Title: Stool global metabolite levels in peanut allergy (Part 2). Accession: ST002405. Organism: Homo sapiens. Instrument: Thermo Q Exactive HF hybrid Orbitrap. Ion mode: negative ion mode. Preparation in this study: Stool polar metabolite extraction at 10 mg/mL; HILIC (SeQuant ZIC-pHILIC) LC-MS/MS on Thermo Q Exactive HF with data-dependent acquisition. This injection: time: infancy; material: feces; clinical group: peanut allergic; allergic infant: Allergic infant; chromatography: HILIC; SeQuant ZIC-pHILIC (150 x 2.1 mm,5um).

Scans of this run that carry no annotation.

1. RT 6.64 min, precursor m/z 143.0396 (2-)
S [>50%]: 97.0649. M [15-50%]: 95.0493. W [<15%]: 99.0806 125.0599.

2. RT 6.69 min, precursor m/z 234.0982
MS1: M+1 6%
S [>50%]: 100.0395 234.0985. M [15-50%]: 202.0720 112.0393. W [<15%]: 154.0505 124.0396 142.0503 59.0128 101.0232 83.0128.

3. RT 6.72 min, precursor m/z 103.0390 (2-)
S [>50%]: 59.0128. M [15-50%]: 103.0391. W [<15%]: 77.9442 58.9379 121.7926 83.5852 70.6996.

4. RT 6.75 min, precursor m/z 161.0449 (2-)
S [>50%]: 87.0078 99.0442. M [15-50%]: 161.0452 81.0336. W [<15%]: 72.9920 59.0127 143.0341 73.0282 85.0283 71.0490.

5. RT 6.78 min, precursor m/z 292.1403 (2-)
S [>50%]: 130.0865. M [15-50%]: 202.1084. W [<15%]: 101.0235 172.0976 214.1084.

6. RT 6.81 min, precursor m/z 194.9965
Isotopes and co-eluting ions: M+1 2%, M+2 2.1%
S [>50%]: 80.9642 194.9968. M [15-50%]: 75.0077. W [<15%]: 177.0225 89.0057 79.9566.

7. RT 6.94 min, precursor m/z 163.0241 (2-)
S [>50%]: 59.0128 145.0136 72.9921 103.0027. M [15-50%]: 101.0234 87.0078 163.0247. W [<15%]: 75.0077 130.9979 112.9869.

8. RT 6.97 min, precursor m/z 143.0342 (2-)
S [>50%]: 97.0649. M [15-50%]: 95.0493. W [<15%]: 99.0442 99.0807 143.0354 125.0598 81.0334 69.0334 84.0206 71.0491.

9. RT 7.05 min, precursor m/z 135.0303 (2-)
S [>50%]: 135.0305 92.0245. W [<15%]: 65.0134 66.0087 133.0149.

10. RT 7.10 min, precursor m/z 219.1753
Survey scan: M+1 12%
S [>50%]: 219.1756. W [<15%]: 157.0766 159.0649 84.0312 76.8814 157.0128 133.1684 87.9836 106.9404 88.0026.

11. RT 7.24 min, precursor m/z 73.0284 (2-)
S [>50%]: 73.0285. W [<15%]: 72.9917.

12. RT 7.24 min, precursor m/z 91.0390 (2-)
S [>50%]: 74.9897 93.0004. M [15-50%]: 59.0128. W [<15%]: 59.9662 75.9612.

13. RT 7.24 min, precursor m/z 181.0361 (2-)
S [>50%]: 181.0364. W [<15%]: 138.0301 166.0128 110.0350 82.0288 123.0068 156.0408 121.0287 79.9563 83.0237.

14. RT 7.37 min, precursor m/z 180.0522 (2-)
S [>50%]: 180.0523. M [15-50%]: 135.0304. W [<15%]: 163.0256 122.0225 66.0087 92.0244 137.0462 165.0287 120.0068 92.0116.

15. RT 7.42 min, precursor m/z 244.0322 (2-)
S [>50%]: 181.0364. M [15-50%]: 154.0616. W [<15%]: 61.9873 112.0505 110.0347 138.0298 83.0242.

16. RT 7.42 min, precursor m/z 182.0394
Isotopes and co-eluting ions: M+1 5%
S [>50%]: 182.0398. W [<15%]: 139.0344 167.0164 138.0299 111.0389 157.0432 69.0079 110.0344 124.0093 84.0270.

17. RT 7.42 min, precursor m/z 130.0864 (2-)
S [>50%]: 130.0865. W [<15%]: 91.6530 91.5818 133.3754 76.2452 79.8215 101.0424 107.8787 87.2503 95.9629.

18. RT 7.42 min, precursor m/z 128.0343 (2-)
S [>50%]: 128.0344. W [<15%]: 133.0769 64.4145 84.2406 100.9540 84.5757 96.3761 70.6921 147.9638 55.8968.

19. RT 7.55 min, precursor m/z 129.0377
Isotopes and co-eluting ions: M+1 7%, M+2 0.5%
S [>50%]: 129.0381. W [<15%]: 76.9730 77.9469 77.0652 101.1130.

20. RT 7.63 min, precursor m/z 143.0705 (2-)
S [>50%]: 143.0707. M [15-50%]: 97.0649. W [<15%]: 99.0442 95.0493 99.0801 81.0333 71.0489 125.0597 83.9312 69.0334.

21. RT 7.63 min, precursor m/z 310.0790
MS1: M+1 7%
S [>50%]: 181.0363. M [15-50%]: 148.0431. W [<15%]: 220.0647 138.0305 101.0234 96.0188.

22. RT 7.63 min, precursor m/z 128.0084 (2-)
S [>50%]: 82.0287.

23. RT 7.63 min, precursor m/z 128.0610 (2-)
S [>50%]: 82.0286.

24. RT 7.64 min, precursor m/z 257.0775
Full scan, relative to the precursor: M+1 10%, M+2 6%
S [>50%]: 128.0345.

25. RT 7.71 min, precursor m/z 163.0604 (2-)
S [>50%]: 163.0607 73.0284. M [15-50%]: 145.0499. W [<15%]: 99.0441 71.0128 101.0233 81.0335 119.0339 83.0130 59.0128.

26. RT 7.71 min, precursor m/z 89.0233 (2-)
S [>50%]: 89.0234. W [<15%]: 59.0128 83.9733 76.8120 86.3665 76.8333 80.2645 73.6021 76.9218 101.1206.

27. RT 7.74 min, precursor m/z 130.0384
S [>50%]: 130.0390. W [<15%]: 82.0285.

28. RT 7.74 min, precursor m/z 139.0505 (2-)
S [>50%]: 95.0605 139.0506. M [15-50%]: 121.0399 80.0370.

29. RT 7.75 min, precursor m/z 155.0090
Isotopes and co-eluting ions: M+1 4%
S [>50%]: 111.0191. W [<15%]: 155.0092.

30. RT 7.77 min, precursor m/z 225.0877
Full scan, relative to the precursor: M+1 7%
S [>50%]: 225.0881 181.0978. M [15-50%]: 82.0288. W [<15%]: 112.0395 114.0550.

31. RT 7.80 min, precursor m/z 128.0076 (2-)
S [>50%]: 82.0290. M [15-50%]: 84.0444.

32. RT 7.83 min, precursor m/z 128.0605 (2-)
S [>50%]: 82.0290.

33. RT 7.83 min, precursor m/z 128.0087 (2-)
S [>50%]: 82.0288.

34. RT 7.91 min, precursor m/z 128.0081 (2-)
S [>50%]: 82.0288. M [15-50%]: 84.0446.

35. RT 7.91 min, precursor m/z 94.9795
S [>50%]: 76.9690. M [15-50%]: 94.9796.

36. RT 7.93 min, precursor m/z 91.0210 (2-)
S [>50%]: 74.9897 93.0003. M [15-50%]: 91.0211. W [<15%]: 59.9662 59.0127 75.9609.

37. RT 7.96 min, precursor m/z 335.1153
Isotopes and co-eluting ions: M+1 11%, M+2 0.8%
S [>50%]: 335.1164. W [<15%]: 189.0571 163.0608 71.0129 61.0091 215.0821 145.0493 171.0471 73.0281 83.0487.

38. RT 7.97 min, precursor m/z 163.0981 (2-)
S [>50%]: 73.0284 145.0499. M [15-50%]: 99.0441. W [<15%]: 71.0127 81.0335 83.0128 83.0490 101.0235 87.0441 71.0492.

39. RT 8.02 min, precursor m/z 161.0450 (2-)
S [>50%]: 161.0450. M [15-50%]: 71.0128. W [<15%]: 143.0343 97.0285 115.0392 59.0127 81.0336 99.0442 73.0284 87.0078.

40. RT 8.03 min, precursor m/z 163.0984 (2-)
S [>50%]: 73.0285 145.0500. M [15-50%]: 99.0442. W [<15%]: 71.0128 83.0128 81.0337 83.0492 101.0234 87.0441 143.0339.

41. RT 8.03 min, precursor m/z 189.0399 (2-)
S [>50%]: 129.0185. M [15-50%]: 189.0403 174.0166 99.0078. W [<15%]: 146.0817 71.0127 68.9969 117.0742 113.9948.

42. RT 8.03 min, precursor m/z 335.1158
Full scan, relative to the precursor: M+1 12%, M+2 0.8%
S [>50%]: 335.1166. W [<15%]: 163.0608 189.0574 215.0828 71.0126 61.0092 73.0284 145.0495 171.0464 99.0247.

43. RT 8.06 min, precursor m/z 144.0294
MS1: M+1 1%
S [>50%]: 82.0288 126.0189. W [<15%]: 107.8664 58.9295 77.9338 79.9265 72.0441.

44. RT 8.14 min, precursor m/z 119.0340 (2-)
S [>50%]: 119.0341. W [<15%]: 101.0232 73.0285 71.0127 55.0178 77.2002 133.5666 107.8787 99.0075 77.2255.

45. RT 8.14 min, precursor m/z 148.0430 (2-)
S [>50%]: 133.4200 155.6201 148.0419. M [15-50%]: 107.8701 80.5699 121.7745 64.4113 88.2631 107.8837 84.2370.

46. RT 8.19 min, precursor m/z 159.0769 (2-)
S [>50%]: 159.0771. M [15-50%]: 88.0394 115.0867. W [<15%]: 116.0710 87.0552 98.0599 155.7817 88.4544 72.0442 77.9432.

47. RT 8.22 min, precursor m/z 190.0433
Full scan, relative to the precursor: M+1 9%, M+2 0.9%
S [>50%]: 130.0219 190.0435. M [15-50%]: 129.0185 175.0200. W [<15%]: 100.0111 99.0081 174.0163 114.9983 86.0000.

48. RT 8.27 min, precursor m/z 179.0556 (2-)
S [>50%]: 179.0558. M [15-50%]: 75.0078. W [<15%]: 161.0451 143.0344 59.0128 71.0492 73.0285 72.9921 87.0079 81.0334.

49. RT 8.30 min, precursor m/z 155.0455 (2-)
S [>50%]: 155.0456 109.0398. M [15-50%]: 137.0349 93.0448. W [<15%]: 72.9921 81.0448.

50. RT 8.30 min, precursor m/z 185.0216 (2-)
S [>50%]: 110.9843 78.9580 185.0218. W [<15%]: 152.9952.

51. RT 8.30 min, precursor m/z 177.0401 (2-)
S [>50%]: 141.0185 177.0413 87.0079. M [15-50%]: 59.0127 97.0287 69.0335 115.0392 71.0127 72.9920 75.0077.

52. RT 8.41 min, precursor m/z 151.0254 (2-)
S [>50%]: 151.0255. M [15-50%]: 108.0194. W [<15%]: 83.0239 109.0037 126.0302 136.0157 107.0493 107.8889.

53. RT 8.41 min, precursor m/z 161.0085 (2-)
S [>50%]: 99.0078 71.0128. W [<15%]: 99.0443 161.0097 68.9969 143.0336 113.0233 59.0125 85.0281 87.0074.

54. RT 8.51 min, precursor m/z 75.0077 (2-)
S [>50%]: 75.0077. W [<15%]: 72.9920 59.9663 92.9998 58.9337 83.6166 83.7956 86.3618.

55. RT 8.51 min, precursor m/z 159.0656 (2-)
S [>50%]: 159.0656. W [<15%]: 141.0551 113.0599 83.0494 115.0754 69.0332 97.0644 88.0393 85.0645 115.0860.

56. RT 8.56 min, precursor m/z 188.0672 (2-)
S [>50%]: 145.0612. M [15-50%]: 103.0504. W [<15%]: 58.0287.

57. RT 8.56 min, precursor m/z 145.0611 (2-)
S [>50%]: 103.0503 145.0612 58.0288.

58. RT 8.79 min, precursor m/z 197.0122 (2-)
S [>50%]: 80.9642 197.0112. W [<15%]: 153.0915 78.9580.

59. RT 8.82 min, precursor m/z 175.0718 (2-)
S [>50%]: 132.0658. W [<15%]: 86.0602 101.0235 87.0077 85.0649 175.0723 113.0591.

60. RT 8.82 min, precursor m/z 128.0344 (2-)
S [>50%]: 128.0346. W [<15%]: 73.7030 70.6921 84.2469 76.9521 52.6044 109.1453 67.1713 88.3975 84.6294.

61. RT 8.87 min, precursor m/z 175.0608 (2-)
S [>50%]: 132.0658. M [15-50%]: 175.0601 101.0234. W [<15%]: 87.0077 85.0649 86.0601 113.0599.

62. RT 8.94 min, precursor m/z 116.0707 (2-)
S [>50%]: 116.0708. W [<15%]: 133.2445 121.7858 80.3412 101.0784 107.8793 96.2253 82.6426 73.6512 88.1295.

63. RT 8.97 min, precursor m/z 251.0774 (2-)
S [>50%]: 251.0778 87.0078. M [15-50%]: 177.0402. W [<15%]: 129.0187 159.0292 59.0126 89.0231 233.0680 215.0579 85.0283.

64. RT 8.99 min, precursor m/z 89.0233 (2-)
S [>50%]: 89.0234. W [<15%]: 59.0126 71.0126 80.0426 91.6863 96.2267 70.6951 77.8269 73.6396 96.8665.

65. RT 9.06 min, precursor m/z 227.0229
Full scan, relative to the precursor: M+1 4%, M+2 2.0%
S [>50%]: 227.0232 80.9642. W [<15%]: 115.0391 209.0127 127.0392 79.9561 71.0126 97.0284 145.0497.

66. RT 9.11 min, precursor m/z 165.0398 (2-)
S [>50%]: 165.0400 75.0077. M [15-50%]: 129.0186. W [<15%]: 117.0549 94.0289 59.0127 87.0443 147.0653 71.0127 73.0284.

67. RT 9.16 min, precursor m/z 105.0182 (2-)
S [>50%]: 105.0184. M [15-50%]: 72.9921 75.0077. W [<15%]: 59.0128 107.8767 86.3609 80.6008 80.6992 99.2964 84.5418.

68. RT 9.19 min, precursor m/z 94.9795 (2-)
S [>50%]: 76.9690. M [15-50%]: 94.9796.

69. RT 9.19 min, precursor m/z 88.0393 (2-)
S [>50%]: 88.0394. M [15-50%]: 59.0128. W [<15%]: 107.8759 58.9357 77.9415 76.6948 86.3600 83.5100 70.7453 64.4140.

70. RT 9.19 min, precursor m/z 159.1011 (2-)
S [>50%]: 113.0599 83.0492 157.0501. M [15-50%]: 95.0493. W [<15%]: 85.0647 81.0336 141.0551 121.0285.

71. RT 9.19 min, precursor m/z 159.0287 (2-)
S [>50%]: 113.0599 83.0492 157.0501. M [15-50%]: 95.0492. W [<15%]: 85.0649 81.0335 121.0287 141.0550.

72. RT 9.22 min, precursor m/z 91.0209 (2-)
S [>50%]: 74.9898 93.0004. M [15-50%]: 91.0211. W [<15%]: 59.9662 75.9613 59.0127.

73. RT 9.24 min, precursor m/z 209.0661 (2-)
S [>50%]: 209.0665 75.0077. M [15-50%]: 94.0289. W [<15%]: 129.0184 72.9920 165.0663 111.0079 85.0286 141.0190 59.0129.

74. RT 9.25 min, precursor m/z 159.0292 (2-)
S [>50%]: 113.0599 83.0492 157.0500. W [<15%]: 95.0493 85.0649 81.0336 121.0287 141.0550.

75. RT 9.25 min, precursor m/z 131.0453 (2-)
S [>50%]: 88.0394. W [<15%]: 84.3773 107.8826 77.2286 96.2276 59.0126 58.9388 80.7011 85.0280 88.1553.

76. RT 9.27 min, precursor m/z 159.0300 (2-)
S [>50%]: 113.0599 83.0492 157.0501. W [<15%]: 95.0492 85.0648 81.0336 121.0288 141.0549.

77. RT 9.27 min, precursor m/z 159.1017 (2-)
S [>50%]: 113.0599 83.0492 157.0502. M [15-50%]: 95.0492. W [<15%]: 81.0336 85.0648 121.0280 141.0541.

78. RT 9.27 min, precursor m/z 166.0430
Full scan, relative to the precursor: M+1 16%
S [>50%]: 166.0428 75.0077. M [15-50%]: 76.0111 79.9564 130.0218. W [<15%]: 95.0319 94.0284 59.0127 72.9917 148.0326.

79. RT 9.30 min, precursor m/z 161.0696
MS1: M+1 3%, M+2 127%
S [>50%]: 161.0705. W [<15%]: 71.0128 159.0545 113.0598 115.0643 83.0492 73.0284 85.0282 81.0333 59.0126.

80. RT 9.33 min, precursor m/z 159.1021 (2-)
S [>50%]: 113.0599 83.0492 157.0502. W [<15%]: 95.0493 85.0647 81.0336 121.0288 141.0550.

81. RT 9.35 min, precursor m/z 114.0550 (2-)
S [>50%]: 114.0551. W [<15%]: 66.0336 58.9349 79.8269 86.0237 76.4699 83.4237 83.5515 54.1253 76.3929.

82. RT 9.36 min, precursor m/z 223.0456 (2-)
S [>50%]: 59.0128 103.0027. M [15-50%]: 223.0464 87.0077 130.9978 112.9871. W [<15%]: 72.9922 75.0075.

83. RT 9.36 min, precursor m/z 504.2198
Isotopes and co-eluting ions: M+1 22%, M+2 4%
S [>50%]: 128.0345 504.2209. M [15-50%]: 227.1040 114.0552. W [<15%]: 342.1683 116.0708 414.1886 166.0869 299.1260 125.0710.

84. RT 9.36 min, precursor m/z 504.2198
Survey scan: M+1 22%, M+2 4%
S [>50%]: 504.2209 128.0345. M [15-50%]: 227.1038 114.0551. W [<15%]: 342.1666 414.1888 116.0707 166.0869 299.1253 227.1403.

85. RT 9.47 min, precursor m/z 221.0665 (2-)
S [>50%]: 221.0668. W [<15%]: 85.0285 131.0342 59.0123 161.0439 203.0547 113.0231 111.0435 71.0123 57.0332.

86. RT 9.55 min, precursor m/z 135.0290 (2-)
S [>50%]: 75.0078 135.0292. W [<15%]: 72.9921 117.0183 59.0128 71.0130 89.0232 87.0078.

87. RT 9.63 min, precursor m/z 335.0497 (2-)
S [>50%]: 167.0206. W [<15%]: 124.0144 96.0193 69.0084.

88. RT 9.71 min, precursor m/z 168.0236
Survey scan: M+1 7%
S [>50%]: 168.0241. M [15-50%]: 125.0186. W [<15%]: 124.0144 97.0225 69.0084 96.0194 143.0291 70.0117 98.0068 97.0159.

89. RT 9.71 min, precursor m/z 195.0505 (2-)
S [>50%]: 195.0508 75.0077. M [15-50%]: 141.0186. W [<15%]: 177.0400 71.0128 129.0184 101.0235 159.0289 59.0127 69.0334.

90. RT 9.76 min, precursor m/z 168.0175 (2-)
S [>50%]: 125.0187. M [15-50%]: 124.0145 97.0226. W [<15%]: 96.0195 69.0084 70.0117 143.0296 97.0161 98.0068 97.0035.

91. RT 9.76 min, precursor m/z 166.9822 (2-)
S [>50%]: 124.0144. M [15-50%]: 96.0193. W [<15%]: 69.0083 97.0032 142.0253.

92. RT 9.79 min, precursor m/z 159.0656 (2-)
S [>50%]: 159.0657. W [<15%]: 113.0599 83.0492 157.0500 85.0280 95.0488 85.0646.

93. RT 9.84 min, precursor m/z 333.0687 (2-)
S [>50%]: 167.0206. M [15-50%]: 165.0400. W [<15%]: 124.0145 75.0078 69.0082 96.0191.

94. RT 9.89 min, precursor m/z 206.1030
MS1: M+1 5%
S [>50%]: 60.9921. W [<15%]: 85.0284 144.1025 114.0551.

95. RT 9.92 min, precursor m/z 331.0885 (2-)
S [>50%]: 165.0400. W [<15%]: 75.0077.

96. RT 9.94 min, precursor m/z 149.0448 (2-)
S [>50%]: 59.0127. M [15-50%]: 149.0452 101.0235. W [<15%]: 57.0333 71.0126 73.0283 83.0128 89.0233 77.0284 121.7883.

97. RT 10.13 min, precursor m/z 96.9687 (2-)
S [>50%]: 78.9656 60.9920. M [15-50%]: 76.9687. W [<15%]: 77.9420 79.9908 58.9370 107.8817 80.0850 86.3654 94.9794.

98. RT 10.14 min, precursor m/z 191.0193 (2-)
S [>50%]: 129.0185 85.0285. M [15-50%]: 71.0128 57.0335 93.0335 99.0078. W [<15%]: 67.0179 87.0076 173.0452 127.0391.

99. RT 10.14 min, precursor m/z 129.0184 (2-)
S [>50%]: 85.0286 67.0176. M [15-50%]: 57.0331 129.0178 133.1768 86.3646 96.2295. W [<15%]: 107.8798 76.8846 76.9237.

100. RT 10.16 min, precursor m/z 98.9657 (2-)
S [>50%]: 60.9918. M [15-50%]: 77.1606 80.6514 78.9645 84.3373 77.1071 77.9398 73.7906 58.9350 64.4139.

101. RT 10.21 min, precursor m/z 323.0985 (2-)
S [>50%]: 323.0989. M [15-50%]: 179.0558 71.0128 113.0234 89.0234 59.0128 161.0450. W [<15%]: 143.0340 233.0666 101.0234.

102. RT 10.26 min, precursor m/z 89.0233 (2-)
S [>50%]: 89.0234. W [<15%]: 59.0127 87.0075 71.0126 87.4460 107.8857 86.3711 79.9030 83.5492 76.6270.

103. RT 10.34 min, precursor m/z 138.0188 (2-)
S [>50%]: 94.0289. M [15-50%]: 138.0188. W [<15%]: 66.0339.

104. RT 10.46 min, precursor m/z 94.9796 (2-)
S [>50%]: 76.9690. M [15-50%]: 94.9796.

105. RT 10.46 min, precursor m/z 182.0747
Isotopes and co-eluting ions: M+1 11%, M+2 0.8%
S [>50%]: 182.0749. M [15-50%]: 102.0267. W [<15%]: 59.0127 72.0161 71.0127 89.0229 60.0158 90.0260 101.0228 164.0630.

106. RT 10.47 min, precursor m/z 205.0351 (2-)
S [>50%]: 111.0079. M [15-50%]: 87.0078 143.0343. W [<15%]: 205.0354 173.0091 115.0501 67.0180.

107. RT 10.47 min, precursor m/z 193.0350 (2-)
S [>50%]: 113.0236 72.9921 59.0128. M [15-50%]: 85.0284 71.0128 193.0358 103.0026 101.0236 73.0284 131.0337.

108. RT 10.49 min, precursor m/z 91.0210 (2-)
S [>50%]: 74.9897 93.0003. M [15-50%]: 91.0211. W [<15%]: 59.9662 75.9612 59.0124.

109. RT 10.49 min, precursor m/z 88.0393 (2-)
S [>50%]: 88.0394. W [<15%]: 77.9414 80.0806 83.6167 79.9405 86.3636 91.7870 76.3663 83.6622 96.1529.

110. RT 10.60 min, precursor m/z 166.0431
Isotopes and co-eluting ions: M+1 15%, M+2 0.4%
S [>50%]: 166.0421. M [15-50%]: 75.0077 76.0111 130.0219 79.9564. W [<15%]: 100.0111 72.0155 59.0123 86.0316 72.9916.

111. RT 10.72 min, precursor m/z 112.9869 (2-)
S [>50%]: 68.9947. M [15-50%]: 112.9870 85.0285. W [<15%]: 84.9914 80.6181 77.2962 77.1214 96.2352 73.8708 70.8247.

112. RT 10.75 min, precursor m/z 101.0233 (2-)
S [>50%]: 56.9947 73.0284 101.0235 60.9919 59.0127. M [15-50%]: 76.9956. W [<15%]: 70.6926 71.0125 76.9700 107.8951.

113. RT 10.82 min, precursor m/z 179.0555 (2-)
S [>50%]: 59.0128 71.0128. M [15-50%]: 89.0234 179.0557 101.0234 161.0451. W [<15%]: 113.0233 85.0283 83.0127 72.9919.

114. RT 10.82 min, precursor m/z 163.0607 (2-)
S [>50%]: 163.0605. M [15-50%]: 143.0342 145.0499 71.0128 85.0284. W [<15%]: 59.0127 109.0287 125.0239 73.0286 87.0077.

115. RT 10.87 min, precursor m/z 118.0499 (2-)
S [>50%]: 74.0237 72.0081. M [15-50%]: 118.0501. W [<15%]: 133.3951 84.2143 73.8750 84.3202 70.8469 84.2909 136.5516.

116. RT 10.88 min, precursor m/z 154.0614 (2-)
S [>50%]: 154.0617. M [15-50%]: 93.0449 137.0349. W [<15%]: 110.0715 136.0511 81.0448 72.0079 67.0291 108.0560 80.0364.

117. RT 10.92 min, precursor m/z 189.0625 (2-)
S [>50%]: 103.0504. M [15-50%]: 146.0565. W [<15%]: 129.0549 127.0757 72.0081 74.0236.

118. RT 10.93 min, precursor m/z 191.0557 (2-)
S [>50%]: 191.0560. W [<15%]: 85.0285 87.0078 173.0447 59.0127 93.0340 131.0344 129.0183 127.0393 109.0286.
